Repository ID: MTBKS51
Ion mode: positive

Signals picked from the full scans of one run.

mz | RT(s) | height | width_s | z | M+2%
643.547 | 1013 | 8.0e1 | 9 | - | -
516.449 | 1013 | 6.4e1 | 10 | - | -
595.601 | 1013 | 5.9e1 | 5 | - | -
498.505 | 1013 | 5.6e1 | 8 | - | -
638.669 | 1013 | 5.4e1 | 7 | - | -
666.696 | 1013 | 5.3e1 | 6 | - | -
469.444 | 1013 | 5.3e1 | 3 | - | -
567.575 | 1013 | 5.1e1 | 4 | - | -
651.659 | 1013 | 4.4e1 | 4 | - | -
680.705 | 1013 | 4.3e1 | 5 | - | -
458.360 | 1013 | 3.5e1 | 4 | - | -
555.584 | 1013 | 3.1e1 | 3 | - | -
503.427 | 1014 | 9.5e1 | 7 | - | -
479.428 | 1014 | 8.5e1 | 9 | - | -
380.329 | 1014 | 8.1e1 | 13 | - | -
544.466 | 1014 | 8.0e1 | 3 | - | -
640.557 | 1014 | 7.7e1 | 6 | - | -
464.414 | 1014 | 7.6e1 | 9 | - | -
217.107 | 1014 | 7.2e1 | 19 | - | -
674.655 | 1014 | 6.1e1 | 12 | - | -
655.545 | 1014 | 5.7e1 | 3 | - | -
442.369 | 1014 | 4.5e1 | 4 | - | -
427.392 | 1014 | 4.3e1 | 4 | - | -
496.474 | 1014 | 9.3e1 | 4 | - | -
541.449 | 1014 | 7.1e1 | 6 | - | -
664.675 | 1014 | 6.6e1 | 9 | - | -
502.418 | 1014 | 6.3e1 | 8 | - | -
537.432 | 1014 | 5.3e1 | 5 | - | -
195.126 | 1014 | 4.2e1 | 12 | - | -
920.737 | 1014 | 3.8e1 | 7 | - | -
520.475 | 1015 | 1.0e2 | 5 | - | -
671.574 | 1015 | 7.4e1 | 7 | - | -
613.201 | 1015 | 7.2e1 | 4 | - | -
504.441 | 1015 | 6.8e1 | 4 | - | -
399.316 | 1015 | 6.5e1 | 6 | - | -
381.330 | 1015 | 5.4e1 | 3 | - | -
696.597 | 1015 | 5.4e1 | 3 | - | -
1073.324 | 1015 | 5.1e1 | 5 | 1 | -
322.301 | 1015 | 4.6e1 | 5 | - | -
693.516 | 1015 | 3.3e1 | 4 | - | -
